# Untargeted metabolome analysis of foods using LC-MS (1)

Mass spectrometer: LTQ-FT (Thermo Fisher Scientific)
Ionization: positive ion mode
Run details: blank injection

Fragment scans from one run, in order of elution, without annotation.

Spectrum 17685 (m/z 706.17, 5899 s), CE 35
668.93:999 661.41:886 520.51:620 238.02:480 577.33:465 561.25:465 660.40:456 670.09:441 689.48:341 653.59:321 654.38:217 630.93:135

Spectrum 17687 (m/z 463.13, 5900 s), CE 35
446.16:999 223.00:326 401.52:289 356.23:280 376.63:261 273.52:240 415.09:226 372.09:209 361.25:166 290.20:161 275.14:146 287.27:145 335.45:137 370.95:133

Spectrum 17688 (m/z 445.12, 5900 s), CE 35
431.12:999 430.25:252 343.14:105 359.99:28 429.11:21

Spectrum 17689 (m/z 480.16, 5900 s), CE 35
465.41:999 464.32:687 298.96:298 292.32:270 435.63:196 417.13:195 378.08:140 395.36:77 276.02:64 217.37:43

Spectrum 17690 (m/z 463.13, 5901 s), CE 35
446.60:999 447.47:344 338.98:323 299.05:267 448.11:215 285.37:208 407.33:163 265.19:152 144.08:135 416.47:117 245.32:106 225.19:94 304.45:94 330.70:85

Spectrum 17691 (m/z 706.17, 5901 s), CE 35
653.47:999 452.49:679 372.17:617 688.16:481 627.33:417 652.39:417 646.93:333 331.32:254 589.74:248 555.13:211 671.19:206 690.12:158 449.65:147 401.55:141

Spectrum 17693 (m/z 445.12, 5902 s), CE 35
431.13:999 430.19:309 343.16:44 342.05:25 341.26:25

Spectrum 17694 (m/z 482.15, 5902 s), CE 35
465.29:999 464.51:982 447.10:594 463.25:276 421.77:139 165.16:134 379.30:110 406.52:105 437.34:79 343.07:66

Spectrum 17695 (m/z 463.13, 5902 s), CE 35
446.99:999 373.17:709 429.56:420 223.21:270 278.24:241 315.46:213 378.26:196 385.39:182 297.37:182 282.99:141 405.43:139 407.20:103 389.43:101 397.26:98

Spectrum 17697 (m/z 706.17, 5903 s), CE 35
359.50:999 689.26:733 327.93:507 652.95:506 619.40:351 453.45:273

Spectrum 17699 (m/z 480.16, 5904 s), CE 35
465.31:999 464.37:515 279.29:248 227.02:152 375.30:142 436.39:129 417.35:101 425.39:64 307.34:58 331.11:38

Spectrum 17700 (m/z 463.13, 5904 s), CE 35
446.94:999 384.62:312 283.29:251 446.33:242 223.15:233 243.35:179 411.57:176 323.32:157 350.84:150 405.12:123 450.12:113 429.45:98 447.70:92 330.80:83

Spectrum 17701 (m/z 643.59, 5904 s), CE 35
625.51:999 606.75:362 372.29:352 507.34:297 585.21:203 223.03:164 547.47:161 352.34:150 451.29:143 513.34:140 571.08:127 447.09:123 608.40:116 595.97:98

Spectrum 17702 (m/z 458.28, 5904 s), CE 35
440.08:999 441.42:705 204.82:386 423.07:332 185.23:268 440.78:238 399.44:220 422.15:212 370.43:210 372.37:205 430.75:181 187.08:168 423.74:154 390.11:142

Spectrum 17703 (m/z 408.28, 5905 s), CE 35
390.25:999 377.16:658 350.22:649 209.27:433 168.89:407 327.08:349 214.18:238 373.27:205 165.16:204 157.46:155 361.95:150 359.06:146 239.26:141 265.38:140

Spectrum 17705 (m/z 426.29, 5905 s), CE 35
407.98:999 170.93:227 324.21:222 173.00:191 253.30:172 339.38:159 398.00:152 281.12:141 391.31:111 357.47:105 175.37:86 385.01:73 293.28:72 303.98:71

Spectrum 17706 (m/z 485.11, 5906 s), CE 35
467.59:999 466.54:556 330.07:444 186.95:411 295.07:342 255.14:257 469.46:252 190.96:226 435.39:177

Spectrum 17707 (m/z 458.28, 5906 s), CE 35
427.35:999 381.02:894 440.36:889 440.99:862 314.40:639 345.21:594 197.25:554 397.22:543 399.58:541 424.19:425 204.24:413 339.32:385 369.39:317 279.40:265

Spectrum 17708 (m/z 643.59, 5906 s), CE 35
625.60:999 550.09:296 564.85:222 281.20:221 543.78:191 341.41:172 607.04:142 597.18:120 412.75:117 432.55:100 614.12:89 302.09:87 626.32:82 385.08:77

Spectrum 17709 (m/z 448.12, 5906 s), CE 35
432.13:999 431.34:445 344.06:92 430.45:89 343.04:78 439.40:26 413.11:23 417.51:23 341.19:22

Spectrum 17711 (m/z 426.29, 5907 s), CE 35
339.13:999 271.23:423 408.32:386 215.14:300 342.17:298 175.24:245 352.01:205 302.26:153 281.30:152 357.14:102 207.32:97 307.88:97

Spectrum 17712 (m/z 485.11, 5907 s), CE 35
467.46:999 326.13:556 449.33:401 400.46:283 269.09:280 424.99:227 453.06:176 408.26:157 352.22:136 343.12:115 480.90:111 208.73:98 431.42:52

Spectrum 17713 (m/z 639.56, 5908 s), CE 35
389.18:999 621.39:807 387.47:284 611.32:254 563.08:191 565.15:186 407.22:169 622.98:149 580.04:127 451.36:112 371.17:112 453.46:109 550.18:105 598.44:96

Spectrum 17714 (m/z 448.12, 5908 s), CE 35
432.13:999 431.29:369 344.24:85 430.42:74 343.12:29 361.83:26 342.09:20

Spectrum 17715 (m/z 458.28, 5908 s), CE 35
439.74:999 427.12:518 399.12:488 297.11:457 326.27:210 255.01:197 204.98:165 243.28:141 148.03:119 441.18:105 400.29:105 405.31:99 193.29:94 391.68:90

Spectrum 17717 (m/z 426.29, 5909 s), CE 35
408.00:999 159.96:454 408.72:239 390.84:229 339.49:214 410.54:210 380.42:201 372.82:184 194.97:182 324.39:169 271.01:164 169.21:128 310.03:119 375.12:105

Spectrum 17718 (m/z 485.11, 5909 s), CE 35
440.25:999 250.24:988 435.18:970 225.94:856 325.36:805 453.33:746 337.32:693 444.31:619 436.57:559 165.23:533 271.00:516 443.30:514 384.26:491 223.93:472

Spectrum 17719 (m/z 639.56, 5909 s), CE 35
611.61:999 389.21:691 621.25:453 391.12:309 407.27:259 429.73:257 504.77:253 507.45:253 287.86:234 580.32:210 639.68:194 622.13:178 623.04:162 336.77:123

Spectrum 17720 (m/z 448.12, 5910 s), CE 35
432.05:999 430.98:215 344.18:61 342.37:40 230.29:37 278.44:26 403.13:24 343.32:22 362.06:22

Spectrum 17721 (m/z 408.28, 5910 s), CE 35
391.21:999 323.39:935 359.45:890 151.02:761 390.46:695 137.17:660 377.26:637 341.29:587 292.32:446 355.27:439 372.84:391 279.38:390 201.16:370 227.17:271

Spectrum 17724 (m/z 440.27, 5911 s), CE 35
399.27:999 422.25:718 165.31:358 297.26:322 259.37:230 396.18:227 421.36:177 422.90:163 334.31:151 353.58:141 357.20:128 404.98:122 408.20:112 404.16:75

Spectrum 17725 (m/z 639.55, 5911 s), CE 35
389.29:999 621.48:606 387.41:274 597.43:244 593.52:235 238.37:200 406.95:160 622.85:156 594.47:114 299.47:105 269.22:101 580.34:97 249.26:81 310.25:74

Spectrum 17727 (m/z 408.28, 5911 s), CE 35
377.36:999 359.25:583 340.95:529 173.13:500 390.67:464 366.33:330 283.42:287 269.27:280 391.47:276 324.89:273 337.19:268 385.22:216 259.31:153 169.28:133

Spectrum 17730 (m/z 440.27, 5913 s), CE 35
421.76:999 395.70:430 277.44:338 390.88:305 271.05:248 326.45:245 252.02:214 405.21:202 391.83:166 353.38:161 279.49:150 422.58:150 170.80:142 299.26:134

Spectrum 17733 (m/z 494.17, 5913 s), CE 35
445.16:999 371.35:503 223.10:496 462.90:412 474.87:319 287.21:280 397.39:221 462.21:218 296.84:183 447.15:148 452.88:148 400.46:83 281.23:71 389.68:56

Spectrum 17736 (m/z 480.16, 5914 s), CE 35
462.33:999 463.10:709 375.27:504 444.81:482 370.99:316 382.38:225 437.32:189 407.58:153 424.19:138 434.84:99 172.17:82 220.80:81 305.16:69 175.16:63

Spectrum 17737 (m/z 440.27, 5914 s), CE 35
422.17:999 352.84:603 195.07:470 270.20:320 422.94:278 405.09:273 353.51:199 339.23:177 342.19:158 348.13:137 357.59:135 281.04:134 412.24:121 386.69:113

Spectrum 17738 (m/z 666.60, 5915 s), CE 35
300.47:999 649.49:701 630.08:632 571.37:615 651.55:615 623.29:409 323.13:383 648.74:367 523.64:316 608.17:274 477.11:230 647.93:198 404.23:115

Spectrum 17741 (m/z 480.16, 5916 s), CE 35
462.59:999 461.63:633 378.17:569 374.92:453 419.54:394 211.17:203 402.96:194 177.19:136 343.80:83

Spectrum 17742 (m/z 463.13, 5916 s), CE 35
445.14:999 297.11:222 429.13:191 370.95:181 444.02:179 216.89:166 463.16:146 323.37:129 166.16:95 258.51:95 413.07:86 397.53:81 369.40:68 375.24:68

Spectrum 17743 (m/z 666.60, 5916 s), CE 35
252.42:999 648.24:724 649.46:652 606.91:395 369.27:300 386.86:263 506.55:241 465.22:220

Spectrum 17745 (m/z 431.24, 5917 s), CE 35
343.06:999 397.46:504 413.25:462 342.42:288 269.19:175 273.11:169 233.14:169 407.23:166 402.25:162 301.20:146 371.31:141 403.14:127 227.12:126 414.33:122

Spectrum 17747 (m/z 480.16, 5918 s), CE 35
462.56:999 358.94:469 412.22:271 419.54:215 363.39:205 144.84:181 295.28:176 179.21:159 371.18:144 387.36:144 463.45:139 305.25:119 376.02:119 430.73:110

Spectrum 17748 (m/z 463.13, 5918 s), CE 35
445.56:999 444.72:752 371.00:430 414.31:372 166.84:266 250.87:251 296.89:250 281.15:228 355.08:214 283.32:203 252.86:186 155.00:154 163.83:154 374.94:153

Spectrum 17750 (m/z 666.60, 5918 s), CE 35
649.77:999 567.17:629 415.14:577 311.03:441 533.58:212 609.63:161 319.40:145

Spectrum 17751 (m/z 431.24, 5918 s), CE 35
343.16:999 412.59:353 342.24:254 357.34:170 413.27:166 397.36:161 382.23:143 339.25:135 268.15:126 289.50:109 255.08:87 240.93:87 174.97:86 384.79:84

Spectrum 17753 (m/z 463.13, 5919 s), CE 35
444.99:999 353.45:436 362.38:319 359.40:288 212.81:241 238.73:236 171.92:193 222.81:162 403.58:152 219.32:142 230.79:136 377.52:124 371.24:111 431.41:88

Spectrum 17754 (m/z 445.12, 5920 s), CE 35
430.06:999 429.26:152 342.08:87 341.11:24

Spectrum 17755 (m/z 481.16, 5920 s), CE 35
463.71:999 462.78:753 414.26:420 397.04:417 421.18:396 239.48:393 354.65:378 411.48:358 307.41:330 435.28:292 445.70:279 254.89:267 157.14:263 299.35:222

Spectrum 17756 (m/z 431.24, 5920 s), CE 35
343.08:999 397.44:676 413.32:414 329.17:217 213.16:205 371.25:198 282.91:180 311.28:171 385.37:126 285.02:125 389.41:123 395.48:122 287.28:114 289.27:114

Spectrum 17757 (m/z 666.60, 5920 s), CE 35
465.04:999 649.41:537 536.42:290 350.38:195

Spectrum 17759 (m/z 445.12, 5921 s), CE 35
430.11:999 429.34:232 342.06:92 428.54:42

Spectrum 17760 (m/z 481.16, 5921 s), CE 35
445.66:999 463.86:869 435.95:819 224.18:788 211.11:556 171.79:391 334.19:382 235.75:245 464.47:229

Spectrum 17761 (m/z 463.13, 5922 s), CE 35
446.04:999 445.36:400 372.29:303 331.24:241 253.42:228 388.29:195 287.38:183 430.29:148 400.19:137 315.16:134 351.29:129 352.94:125 428.29:113 323.09:109

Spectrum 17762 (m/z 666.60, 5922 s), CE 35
649.43:999 464.12:336 406.61:225 303.18:173 272.87:166 549.12:156 626.44:150 481.29:140 472.06:138 635.66:136 394.31:116 639.79:104 375.13:93 278.87:85

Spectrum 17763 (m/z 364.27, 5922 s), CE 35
346.41:999 347.17:792 163.05:465 168.05:386 181.22:343 329.21:308 212.92:278 355.32:267 151.21:246 189.05:158 169.13:158 332.94:131

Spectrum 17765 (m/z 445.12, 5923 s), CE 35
429.97:999 342.02:28

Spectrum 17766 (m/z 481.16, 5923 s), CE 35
462.78:999 463.51:868 444.31:579 196.25:502 421.16:487 435.17:417 445.65:411 267.17:360 307.20:331 292.95:296 432.85:272 443.29:243 279.48:225 431.48:172

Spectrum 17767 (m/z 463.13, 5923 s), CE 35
445.42:999 411.30:619 397.25:585 455.29:489 372.24:440 446.72:402 286.08:383 430.45:357 448.53:341 390.78:336 311.42:334 334.24:331 282.16:331 268.97:323

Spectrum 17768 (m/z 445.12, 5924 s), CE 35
431.11:999 430.13:213 343.01:102 429.42:84 342.22:31 428.41:22 360.71:22 341.11:21 391.14:20

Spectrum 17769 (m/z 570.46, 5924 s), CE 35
553.47:999 552.77:241 371.40:99 330.78:63 465.35:47 227.15:45 539.47:45 372.94:42 527.72:40 535.32:35 495.42:32 496.24:31 314.79:30 270.95:26

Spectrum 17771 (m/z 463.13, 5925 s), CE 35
248.27:999 363.29:881 414.96:717 142.89:680 271.14:655 369.46:653 371.00:622 403.36:613 445.40:600 429.39:568 408.59:529 352.31:522 305.16:518 325.45:501

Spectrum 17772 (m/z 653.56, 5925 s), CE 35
637.03:999 635.26:564 471.54:540 389.42:515 635.86:354 607.03:222 351.31:218 611.60:209 509.64:198 407.13:182 443.56:157 383.40:156 369.46:150 621.65:120

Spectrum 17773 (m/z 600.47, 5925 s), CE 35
583.35:999 479.05:318 582.72:78 477.15:71 581.63:40 526.38:37 519.40:37 301.00:24 491.11:23 344.91:23 557.57:21

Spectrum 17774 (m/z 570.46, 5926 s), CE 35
553.31:999 521.21:85 176.94:67 325.29:63 371.25:51 308.71:47 551.40:42 265.08:37 337.30:37 270.99:35 379.52:35 315.01:30 388.35:26 552.17:23

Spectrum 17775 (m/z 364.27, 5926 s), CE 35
346.29:999 295.22:623 275.21:443 322.16:426 311.08:408 329.15:382 169.21:327 333.27:247 142.75:234 273.20:227 277.37:181 288.22:175 297.33:170 139.19:168

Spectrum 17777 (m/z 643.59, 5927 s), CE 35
625.26:999 607.49:648 574.39:397 467.61:365 317.41:361 601.50:333 612.38:303 455.54:288 281.18:285 608.35:276 185.59:252 485.46:237 579.89:164 437.40:127

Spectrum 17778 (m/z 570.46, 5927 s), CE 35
553.36:999 371.32:103 340.21:94 221.02:80 509.22:79 331.02:77 271.23:67 500.37:60 552.23:45 546.63:45 276.22:43 177.03:30 421.45:28 332.16:24

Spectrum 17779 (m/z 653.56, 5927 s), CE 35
635.61:999 599.34:501 383.36:257 559.81:242 265.27:238 415.06:188 636.78:167 313.32:160 323.41:153 403.19:149 639.47:143 455.62:143 387.46:127 445.35:111

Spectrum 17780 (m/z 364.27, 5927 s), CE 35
346.21:999 347.14:642 333.15:639 318.10:526 328.56:378 297.11:316 184.87:179 329.22:166 318.89:159 111.12:134 237.34:134 149.02:132 291.13:130 239.24:128

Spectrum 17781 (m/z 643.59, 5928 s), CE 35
627.32:999 523.20:884 419.39:189 328.70:127 297.00:83 257.02:67 168.54:41 483.13:39 516.24:36

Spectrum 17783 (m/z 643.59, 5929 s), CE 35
360.27:999 300.29:919 557.11:819 323.12:705 568.54:679 555.65:513 625.59:511 356.21:503 425.67:486 508.69:423 612.31:344 223.39:327 460.05:293 445.01:262

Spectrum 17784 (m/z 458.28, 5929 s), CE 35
427.48:999 440.31:910 188.96:688 299.96:582 179.13:582 398.59:438 319.66:346 399.46:344 412.24:325 423.07:311 309.51:294 280.26:272 153.04:225 400.24:179

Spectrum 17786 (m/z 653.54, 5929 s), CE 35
635.62:999 201.27:720 403.25:561 300.45:351 383.20:335 609.34:315 468.56:305 327.42:274 465.63:257 459.52:244 415.28:216 323.21:215 189.16:189 437.57:154

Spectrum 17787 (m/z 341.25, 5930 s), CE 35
323.31:999 121.03:122 172.90:90 247.24:62 117.07:55 254.97:53 324.90:53 195.01:42 142.75:40 305.31:39 325.70:37 295.42:35 279.42:32 137.78:28

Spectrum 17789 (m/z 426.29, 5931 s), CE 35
407.98:999 263.66:314 283.37:306 339.82:226 219.46:209 409.18:178 280.95:157 189.22:155 294.25:94 326.22:92 257.30:84 398.43:82 333.27:68

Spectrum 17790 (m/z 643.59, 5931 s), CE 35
625.47:999 611.37:617 375.31:436 483.78:356

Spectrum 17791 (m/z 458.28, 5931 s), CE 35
163.13:999 441.09:907 440.26:698 427.04:577 229.37:571 353.36:399 208.86:295 354.22:207 340.58:193 253.03:192 271.07:192 371.54:103 370.34:94 408.94:74

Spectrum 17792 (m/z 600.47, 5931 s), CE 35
583.10:999 479.10:370 583.74:171 551.24:102 565.48:52 569.32:41 355.19:32 221.16:32 403.39:29 495.85:26 256.97:24

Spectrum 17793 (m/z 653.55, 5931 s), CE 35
431.65:999 271.14:925 505.08:737 403.49:632 599.69:625 430.42:611 635.20:535 607.36:516 369.04:495 612.11:455 455.28:407 429.50:370 471.75:350 604.80:324

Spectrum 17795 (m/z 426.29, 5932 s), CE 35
408.25:999 385.01:672 281.36:653 226.20:430 139.00:321 357.43:270 391.25:201 409.31:201 290.97:172 184.45:104

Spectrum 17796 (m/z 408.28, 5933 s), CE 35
293.18:999 390.23:964 392.15:911 337.34:851 341.22:832 127.26:777 298.49:752 295.28:641 376.99:640 373.04:623 345.30:604 339.05:494 171.55:467 227.26:358

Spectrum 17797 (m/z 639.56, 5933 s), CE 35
389.29:999 369.49:816 526.92:541 611.16:496 621.58:496 169.93:279 608.68:257 466.92:257 406.82:230 593.30:224 341.13:208 565.97:180 387.47:154 371.30:142

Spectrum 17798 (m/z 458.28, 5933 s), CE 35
440.08:999 198.93:887 439.00:526 417.08:395 338.69:389 358.75:364 391.54:323 180.08:267 134.01:261 440.74:199 183.43:195 414.18:186

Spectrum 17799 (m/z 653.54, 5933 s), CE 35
635.36:999 617.74:391 383.48:239 593.54:236 373.32:211 471.24:194 584.00:181 604.23:181 544.78:181 389.34:126 612.27:110 620.02:110 540.87:104 319.28:100

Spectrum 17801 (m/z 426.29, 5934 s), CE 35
408.11:999 339.42:177 328.70:155 235.22:117 398.52:108 312.55:88 267.55:88 196.71:75 379.73:67 362.17:65 279.99:60 332.31:57 376.85:50 373.13:31

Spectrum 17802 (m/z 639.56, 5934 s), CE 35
389.27:999 406.86:356 621.58:344 387.51:341 371.15:255 603.87:240 512.71:181 269.25:149 539.07:128 205.06:116 373.26:95 439.35:91 369.45:89 608.54:77

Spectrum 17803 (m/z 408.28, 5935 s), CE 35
391.34:999 340.82:859 267.41:597 156.71:481 377.79:454 271.16:395 131.11:375 207.12:258 389.78:223 390.65:169

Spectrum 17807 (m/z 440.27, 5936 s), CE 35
323.20:999 399.28:922 211.17:809 353.22:798 305.83:784 422.06:617 423.47:494 435.54:484 376.01:461 204.88:332 404.47:219

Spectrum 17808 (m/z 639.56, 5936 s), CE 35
621.50:999 611.45:583 389.22:521 622.69:327 607.84:267 369.56:210 387.39:194 639.17:181 544.99:178 565.72:136 593.51:127 579.12:121 287.01:116 553.47:113

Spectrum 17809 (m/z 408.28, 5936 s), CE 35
367.00:999 377.33:643 217.25:575 359.30:485 390.73:482 337.23:452 273.56:393 372.53:321 364.73:288 210.68:286 341.35:240 221.09:220 177.09:220 252.34:206
